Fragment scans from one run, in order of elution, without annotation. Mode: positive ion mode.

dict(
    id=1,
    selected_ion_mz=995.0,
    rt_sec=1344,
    productMz=[657.6, 927.6, 639.5, 449.4, 909.7, 621.6, 713.7, 731.7, 559.7, 731.0, 659.4, 577.6, 603.9, 415.7],
    relInt=[999, 804, 770, 677, 493, 388, 385, 95, 88, 82, 70, 69, 64, 58]
)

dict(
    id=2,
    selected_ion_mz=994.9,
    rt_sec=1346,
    productMz=[639.5, 657.5, 927.6, 909.7, 449.3, 621.6, 713.6, 443.3, 603.9, 671.6, 331.2, 577.7, 497.2, 405.2],
    relInt=[999, 893, 661, 628, 504, 435, 338, 106, 102, 100, 93, 84, 82, 79]
)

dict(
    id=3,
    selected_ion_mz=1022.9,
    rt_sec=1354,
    productMz=[955.6, 657.6, 639.5, 621.6, 937.7, 741.7, 449.5, 956.2, 515.4, 671.6, 531.4, 635.7, 767.5, 463.4],
    relInt=[999, 944, 776, 566, 544, 507, 236, 160, 145, 116, 115, 115, 108, 81]
)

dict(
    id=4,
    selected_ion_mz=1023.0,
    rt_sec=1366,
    productMz=[657.6, 937.8, 955.8, 741.6, 449.3, 639.7, 621.6, 603.6, 531.3, 525.3, 726.4, 920.1, 759.9, 431.0],
    relInt=[999, 848, 614, 533, 476, 451, 242, 208, 103, 92, 91, 86, 81, 75]
)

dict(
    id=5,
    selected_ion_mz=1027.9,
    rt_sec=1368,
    productMz=[1009.9, 1010.9, 984.0, 977.9, 985.1, 729.6, 978.9, 995.7, 781.6],
    relInt=[999, 388, 183, 60, 48, 39, 35, 26, 22]
)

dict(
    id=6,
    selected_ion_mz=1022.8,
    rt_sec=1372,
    productMz=[937.8, 639.6, 955.8, 741.7, 657.6, 449.4, 621.6, 955.1, 653.7, 973.6, 451.6, 671.6, 481.3, 331.4],
    relInt=[999, 808, 794, 744, 649, 514, 418, 185, 166, 143, 135, 124, 121, 119]
)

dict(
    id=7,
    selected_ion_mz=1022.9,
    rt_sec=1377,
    productMz=[955.7, 639.6, 657.5, 741.6, 937.8, 449.4, 621.7, 671.7, 603.5, 443.5, 629.5, 973.6, 653.7, 759.3],
    relInt=[999, 757, 745, 660, 640, 490, 331, 257, 125, 124, 113, 107, 105, 91]
)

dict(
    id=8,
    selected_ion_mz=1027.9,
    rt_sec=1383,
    productMz=[1009.9, 1011.0, 983.9, 729.6, 985.0, 978.2],
    relInt=[999, 349, 158, 60, 49, 21]
)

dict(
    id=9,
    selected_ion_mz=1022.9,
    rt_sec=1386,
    productMz=[639.6, 955.8, 937.7, 657.7, 741.8, 449.4, 621.5, 635.6, 671.7, 653.6, 595.6, 513.5, 479.4, 974.0],
    relInt=[999, 743, 726, 695, 425, 413, 374, 132, 118, 109, 95, 80, 76, 75]
)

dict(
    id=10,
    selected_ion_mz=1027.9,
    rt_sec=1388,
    productMz=[1009.9, 1010.8, 984.0, 985.0, 995.9, 729.6, 978.0, 730.8, 978.8, 934.1],
    relInt=[999, 314, 131, 72, 55, 50, 43, 29, 28, 20]
)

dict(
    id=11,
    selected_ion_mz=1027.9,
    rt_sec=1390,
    productMz=[1009.9, 1010.9, 984.0, 978.0, 985.0, 997.0, 729.6, 996.0],
    relInt=[999, 375, 146, 72, 68, 36, 35, 30]
)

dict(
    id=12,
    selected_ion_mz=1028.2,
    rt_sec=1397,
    productMz=[1009.9, 1010.9, 983.9, 984.9, 978.0, 729.7, 996.9],
    relInt=[999, 533, 105, 98, 64, 35, 21]
)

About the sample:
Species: Celastrus orbiculatus
Acquired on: Thermo LTQ
Title: 20200424 Celastrace orbiculatus CBNU
MassIVE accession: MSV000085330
